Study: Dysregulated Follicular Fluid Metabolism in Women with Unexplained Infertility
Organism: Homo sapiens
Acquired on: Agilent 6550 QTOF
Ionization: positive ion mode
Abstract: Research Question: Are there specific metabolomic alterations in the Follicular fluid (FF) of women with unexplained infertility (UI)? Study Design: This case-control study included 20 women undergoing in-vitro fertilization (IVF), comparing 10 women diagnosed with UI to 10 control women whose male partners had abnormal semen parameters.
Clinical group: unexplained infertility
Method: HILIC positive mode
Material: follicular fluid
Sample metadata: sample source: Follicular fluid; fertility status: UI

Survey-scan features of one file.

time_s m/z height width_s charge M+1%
890 493.2750 3.8e3 212 - -
890 381.1849 3.5e3 220 - -
890 438.2689 3.5e3 208 1 43
890 411.1076 3.5e3 275 - -
890 608.3385 3.3e3 241 - -
890 535.2868 3.2e3 223 - -
890 554.3268 3.1e3 55 - -
890 356.1689 2.9e3 367 - -
890 256.1336 2.7e3 62 - -
890 403.9390 2.6e3 25 - -
890 438.2375 2.5e3 376 - -
890 465.2411 2.5e3 321 - -
890 333.9620 2.4e3 28 - -
890 480.2786 2.3e3 196 - -
890 505.2755 2.3e3 351 - -
890 311.9770 2.3e3 25 - -
890 426.2691 2.2e3 98 - -
890 625.3622 2.2e3 36 - -
890 381.9579 2.1e3 19 - -
890 447.9032 2.0e3 28 - -
890 665.3607 2.0e3 88 - -
890 549.3008 1.8e3 317 - -
890 465.2784 1.8e3 133 - -
890 427.2163 1.8e3 225 - -
890 313.1413 1.8e3 325 - -
890 581.2943 1.7e3 93 - -
890 289.9866 1.6e3 19 - -
890 290.0700 1.5e3 163 - -
890 545.8769 1.5e3 19 - -
890 389.1816 1.4e3 107 - -
890 549.2670 1.4e3 99 - -
890 536.3152 1.3e3 28 - -
890 620.3371 1.3e3 28 - -
890 530.2205 1.3e3 28 - -
890 548.3141 1.3e3 25 - -
890 562.3322 1.2e3 28 - -
895 391.1971 8.5e3 404 - -
895 112.0747 6.7e3 391 - -
895 437.2390 4.9e3 384 - -
895 433.2077 4.2e3 475 1 38
895 450.2353 4.2e3 376 - -
895 448.2555 4.1e3 230 - -
895 324.1576 3.5e3 404 - -
895 506.2637 2.1e3 372 - -
895 462.2686 2.1e3 359 - -
895 636.3352 2.0e3 230 - -
895 449.2476 1.6e3 171 - -
895 176.1195 1.4e3 71 - -
895 450.2671 1.4e3 89 - -
895 420.2598 1.2e3 67 - -
895 260.0951 1.2e3 29 - -
898 379.1978 8.4e3 367 - -
898 508.2773 3.0e3 363 - -
898 478.2642 2.7e3 367 - -
898 282.1519 2.3e3 304 - -
898 490.2656 2.2e3 398 - -
898 477.2515 1.7e3 379 - -
898 510.3064 1.7e3 163 - -
898 361.1046 1.6e3 76 - -
898 141.1007 1.4e3 95 - -
903 340.1874 6.6e3 367 1 29
903 112.0460 5.4e3 367 - -
903 438.1687 4.2e3 34 - -
903 328.1721 1.8e3 97 - -
903 389.1481 1.5e3 95 - -
903 463.2365 1.5e3 282 - -
903 155.0795 1.4e3 107 - -
903 210.1322 1.1e3 61 - -
906 188.0537 1.4e3 17 - -
906 199.1526 1.3e3 92 - -
906 460.2551 1.1e3 75 - -
911 194.0821 2.0e3 282 - -
911 340.1525 2.0e3 334 - -
911 114.1024 1.9e3 116 - -
911 267.1092 1.8e3 187 - -
911 135.0481 1.4e3 76 - -
915 130.0852 6.5e3 39 - -
915 409.2420 3.2e3 141 - -
915 152.0699 2.5e3 229 - -
915 392.2008 2.3e3 401 - -
915 157.0786 2.2e3 98 - -
915 493.2472 1.4e3 64 - -
915 736.7154 1.3e3 70 - -
915 349.1260 1.1e3 57 - -
920 251.0737 5.3e3 395 - -
920 217.0863 4.6e3 112 - -
920 323.1086 2.0e3 36 - -
920 226.0794 2.0e3 36 - -
920 264.0731 1.4e3 103 - -
920 225.1314 1.2e3 52 - -
920 200.0921 1.1e3 32 - -
924 476.2495 5.1e3 396 - -
924 436.2233 1.7e3 276 - -
924 310.1812 1.7e3 56 - -
924 290.1194 1.6e3 128 - -
924 169.0953 1.5e3 87 - -
924 201.1209 1.3e3 56 - -
924 446.2407 1.2e3 123 - -
929 435.0187 1.9e3 95 - -
929 253.0285 1.2e3 111 - -
932 129.1009 6.7e3 400 - -
932 278.0877 1.6e3 26 - -
932 114.0637 1.4e3 90 - -
932 293.1852 1.2e3 21 - -
932 160.1312 1.1e3 56 - -
932 526.4261 1.1e3 38 - -
932 420.8099 9.5e2 35 - -
938 300.1063 5.6e3 31 - -
938 286.1294 5.4e3 384 - -
938 357.1659 1.9e3 343 - -
938 192.0737 1.7e3 95 - -
938 172.1505 1.4e3 56 - -
938 155.1164 1.2e3 84 - -
938 114.0533 1.0e3 26 - -
942 382.1982 3.2e3 158 - -
942 292.9471 2.0e3 92 - -
942 173.0607 1.8e3 87 - -
942 178.0240 1.6e3 100 - -
942 609.3366 1.6e3 29 - -
942 474.8194 1.6e3 100 - -
942 191.0127 1.2e3 70 - -
942 341.1368 1.1e3 53 - -
942 127.0223 1.1e3 52 - -
947 295.1646 2.8e3 497 - -
947 256.8874 2.1e3 100 - -
947 496.2730 1.7e3 44 - -
947 163.0422 1.7e3 98 - -
947 452.8388 1.2e3 65 - -
947 367.2326 1.2e3 26 - -
950 311.1952 2.7e3 395 - -
950 349.2114 2.5e3 379 - -
950 518.7847 1.9e3 79 - -
950 613.1542 1.6e3 92 - -
950 268.1593 1.5e3 48 - -
950 638.7398 1.2e3 35 - -
955 496.8024 3.4e3 200 - -
955 311.1222 3.2e3 31 - -
955 256.1185 2.9e3 117 - -
955 256.1332 2.1e3 52 - -
955 253.0124 2.1e3 92 - -
955 109.0747 1.5e3 64 - -
959 332.8818 1.6e3 78 - -
959 150.0285 1.6e3 46 - -
959 360.8687 1.5e3 82 - -
959 306.1453 1.1e3 44 - -
964 366.2017 4.7e3 401 - -
964 230.1000 1.6e3 38 - -
964 406.2421 1.4e3 43 - -
964 136.0112 1.4e3 87 - -
964 269.1539 1.3e3 84 - -
964 383.1973 1.3e3 21 - -
964 145.0963 1.2e3 52 - -
964 265.1536 1.1e3 40 - -
964 327.0507 1.1e3 35 - -
964 402.1282 1.0e3 21 - -
964 524.7963 9.5e2 38 - -
967 134.0430 2.8e3 35 - -
967 310.1537 2.1e3 97 - -
967 173.0759 1.7e3 87 - -
967 458.8435 1.6e3 35 - -
967 267.1330 1.5e3 31 - -
967 107.0483 1.5e3 95 - -
967 554.3166 1.2e3 34 - -
967 293.1850 1.0e3 23 - -
967 122.0794 9.4e2 26 - -
973 124.0379 2.8e3 415 - -
973 616.7599 2.0e3 163 - -
973 391.2315 1.6e3 57 - -
973 420.1933 1.4e3 79 - -
973 492.2781 1.3e3 21 - -
973 308.0886 1.1e3 87 - -
973 348.9996 1.1e3 78 - -
973 473.2008 1.0e3 38 - -
976 245.1244 2.4e3 31 - -
976 328.1681 1.4e3 21 - -
976 361.1046 1.4e3 31 - -
976 338.8866 1.3e3 82 - -
976 156.1110 1.1e3 40 - -
981 313.0355 6.1e3 197 - -
981 138.1261 3.9e3 380 - -
981 504.2444 1.9e3 367 - -
981 469.1301 1.2e3 26 - -
981 567.3160 1.2e3 26 - -
985 419.2280 2.7e3 488 - -
985 325.1412 2.0e3 81 - -
985 110.0348 2.0e3 171 - -
990 608.2669 7.7e3 25 - -
990 301.1379 4.0e3 55 - -
990 607.2598 3.9e3 46 - -
990 218.0499 1.7e3 338 - -
990 290.2659 1.5e3 35 - -
993 302.3026 6.1e3 37 - -
993 427.0914 5.6e3 33 - -
993 330.3334 4.5e3 30 - -
993 179.0827 4.2e3 33 - -
993 178.1208 2.6e3 329 - -
993 305.2996 2.5e3 37 - -
993 178.0741 2.0e3 30 - -
998 393.2932 6.6e3 12 - -
998 449.0732 5.8e3 33 - -
998 369.3807 5.5e3 28 - -
998 579.4200 4.3e3 16 - -
998 365.2176 3.6e3 220 - -
998 471.0552 3.4e3 37 - -
998 372.3436 2.7e3 29 - -
998 502.8162 2.6e3 186 - -
998 358.3640 2.5e3 32 - -
998 622.7759 1.7e3 78 - -
998 546.3931 1.5e3 24 - -
1001 340.3903 4.0e3 29 - -
1001 493.0359 2.2e3 34 - -
1001 377.1837 1.6e3 161 - -
1006 142.9465 7.2e3 264 - -
1006 382.8620 7.0e3 107 - -
1006 262.9044 6.0e3 136 - -
1006 244.8938 2.1e3 128 - -
1006 344.2102 1.9e3 37 - -
1006 524.7999 1.9e3 37 - -
1010 531.4024 8.6e3 17 - -
1010 404.8437 3.9e3 46 - -
1010 474.9733 2.1e3 55 - -
1010 185.1358 1.4e3 30 - -
1010 345.1569 1.4e3 17 - -
1014 515.4085 6.1e3 17 - -
1014 284.8864 4.4e3 46 - -
1014 595.3644 3.9e3 17 - -
1014 372.2395 3.5e3 49 - -
1014 418.1599 2.4e3 230 - -
1014 376.1482 2.3e3 74 - -
1014 222.1122 1.8e3 25 - -
1014 331.1273 1.7e3 59 - -
1014 509.4986 1.6e3 21 - -
1014 512.4984 1.3e3 34 - -
1018 652.6294 8.2e3 21 1 43
1018 415.1404 6.8e3 66 1 44
1018 282.2767 4.2e3 274 - -
1018 680.4742 3.7e3 13 - -
1018 355.0153 3.5e3 97 - -
1018 375.2580 3.3e3 45 - -
1018 402.1644 2.1e3 220 - -
1018 760.5761 2.0e3 17 - -
1018 272.1004 1.8e3 221 - -
1018 142.0958 1.8e3 33 - -
1018 306.8679 1.7e3 21 - -
1018 332.9555 1.7e3 30 - -
1018 426.8249 1.6e3 17 - -
1018 281.2922 1.6e3 21 - -
1018 399.2047 1.3e3 24 - -
1022 680.6604 7.5e3 21 1 48
1022 786.5946 4.1e3 29 1 48
1022 358.2245 4.0e3 46 - -
1022 288.8576 3.2e3 43 - -
1022 568.5650 2.4e3 64 - -
1022 546.4823 2.1e3 230 - -
1022 774.5965 2.0e3 30 - -
1022 721.6384 1.6e3 16 - -
1022 348.1908 1.6e3 161 - -
1022 470.2507 1.6e3 33 - -
1022 364.8263 1.4e3 21 - -
1022 341.1882 1.4e3 29 - -
1022 378.2022 1.3e3 26 - -
1027 293.1496 3.1e3 516 - -
1027 180.9017 2.8e3 42 - -
1027 222.8865 2.4e3 39 - -
1027 423.1666 2.1e3 42 - -
1027 417.1732 1.7e3 38 - -
1027 813.6754 1.6e3 25 - -
1027 800.6122 1.6e3 17 - -
1027 342.8439 1.6e3 29 - -
1027 127.0715 1.3e3 47 - -
1027 420.2290 1.1e3 17 - -
1031 615.5745 7.4e3 26 1 45
1031 814.6263 4.8e3 37 1 61
1031 186.9096 4.6e3 51 - -
1031 380.2160 2.9e3 54 - -
1031 406.2157 2.7e3 401 - -
1031 596.5941 2.4e3 26 - -
1031 268.1560 1.9e3 50 - -
1035 252.1599 8.5e3 521 - -
1035 311.1606 6.3e3 421 1 27
1035 219.1803 4.6e3 39 - -
1035 332.1592 4.3e3 517 - -
1035 656.5769 2.9e3 101 - -
1035 254.1407 2.8e3 512 - -
1035 285.2299 2.5e3 25 - -
1035 325.1722 1.8e3 30 - -
1035 143.1525 1.8e3 39 - -
1035 245.1988 1.7e3 17 - -
1035 265.0489 1.3e3 26 - -
1039 160.1102 7.6e3 37 - -
1039 271.2142 6.7e3 28 - -
1039 224.1290 5.7e3 458 - -
1039 291.1331 4.0e3 394 - -
1039 126.1263 3.6e3 37 - -
1039 243.1828 3.3e3 28 - -
1039 272.9662 3.2e3 42 - -
1039 689.5630 3.0e3 17 - -
1039 307.1659 2.3e3 502 - -
1039 376.1865 2.2e3 549 - -
1039 146.0942 2.2e3 21 - -
1039 243.2019 2.0e3 26 - -
1039 233.1625 2.0e3 20 - -
1039 761.5837 1.8e3 30 - -
1039 337.2122 1.8e3 47 - -
1039 398.7575 1.7e3 25 - -
1039 338.8028 1.4e3 25 - -
1039 293.1859 1.4e3 22 - -
1039 456.7157 1.3e3 20 - -
1044 684.6068 4.1e3 30 - -
1044 435.2243 3.9e3 409 - -
1044 134.0943 3.2e3 89 - -
1044 185.1991 2.9e3 28 - -
1044 266.1175 2.8e3 38 - -
1044 495.1458 2.6e3 37 - -
1044 371.1606 2.4e3 51 - -
1044 357.1506 2.3e3 86 - -
1044 432.1489 2.2e3 28 - -
1044 177.1360 2.1e3 25 - -
1044 270.9553 2.0e3 77 - -
1044 265.0006 1.9e3 34 - -
1044 449.2420 1.8e3 20 - -
1044 447.2238 1.7e3 42 - -
1044 382.4119 1.6e3 20 - -
1044 234.9791 1.4e3 25 - -
1047 305.1112 8.5e3 68 - -
1047 362.1707 5.7e3 356 1 26
1047 712.6384 4.9e3 22 - -
1047 255.0996 4.0e3 48 2 41
1047 203.1520 2.9e3 106 - -
1047 283.1913 2.4e3 20 - -
1047 256.0982 2.2e3 37 - -
1047 471.0892 2.2e3 29 - -
1047 157.0954 1.9e3 123 - -
1047 144.0786 1.8e3 21 - -
1047 417.2121 1.6e3 47 - -
1047 431.1905 1.6e3 41 - -
1047 432.6897 1.4e3 26 - -
1052 792.7003 7.4e3 21 1 52
1052 901.7173 7.3e3 21 1 66
1052 740.6691 7.1e3 21 1 49
1052 766.6846 6.5e3 21 - -
1052 818.7161 4.6e3 21 - -
1052 773.6538 3.4e3 17 - -
1052 785.6574 2.4e3 17 - -
1052 114.0646 1.6e3 86 - -
1052 128.0689 1.5e3 51 - -
1056 846.7468 8.5e3 22 1 61
1056 806.7163 8.4e3 26 1 58
1056 780.7008 7.5e3 21 1 50
1056 877.7187 5.5e3 17 1 54
1056 463.1006 5.2e3 21 - -
1056 454.1190 5.0e3 42 - -
1056 469.1301 4.7e3 37 - -
1056 832.7311 4.6e3 17 - -
1056 799.6703 4.2e3 17 - -
1056 754.6868 4.1e3 21 - -
1056 815.6950 4.0e3 42 1 59
1056 870.7353 4.0e3 21 - -
1056 825.6873 4.0e3 17 - -
1056 523.4676 3.6e3 26 - -
1056 919.7061 3.5e3 17 - -
1056 549.4821 3.3e3 21 - -
1056 787.6656 3.2e3 43 - -
1056 205.0703 3.1e3 288 - -
1056 675.1711 2.5e3 21 - -
1056 244.1084 2.3e3 103 - -
1056 844.7280 2.3e3 17 - -
1056 219.0845 1.5e3 135 - -
1061 862.7777 8.6e3 21 1 58
1061 905.7480 7.1e3 18 1 63
1061 369.3477 6.8e3 31 - -
1061 577.5134 6.4e3 26 1 43
1061 551.4979 5.8e3 26 1 36
1061 853.7191 5.4e3 21 1 58
1061 284.2919 5.2e3 108 - -
1061 827.7023 4.6e3 21 1 61
1061 926.7989 4.5e3 21 - -
1061 603.5283 4.3e3 23 - -
1061 860.7626 4.2e3 18 - -
1061 801.6853 4.1e3 34 - -
1061 829.7162 3.7e3 23 - -
1061 601.5143 3.7e3 26 - -
1061 575.4976 3.3e3 21 - -
1061 109.0508 3.3e3 154 - -
1061 841.7176 3.3e3 21 - -
1061 256.2609 3.1e3 284 - -
1061 239.1452 3.0e3 226 - -
1061 229.0959 3.0e3 143 - -
1061 537.4833 2.9e3 21 - -
1061 895.7121 2.8e3 18 - -
1061 312.3230 2.7e3 122 - -
1061 243.1116 2.7e3 72 - -
1061 360.0948 2.6e3 21 - -
1061 912.7879 2.5e3 21 - -
1061 532.4337 2.1e3 183 - -
1061 158.1518 2.1e3 232 - -
1061 393.1161 1.8e3 21 - -
1061 222.0774 1.6e3 198 - -
1061 429.1181 1.5e3 52 - -
1065 838.7769 8.0e3 23 1 53
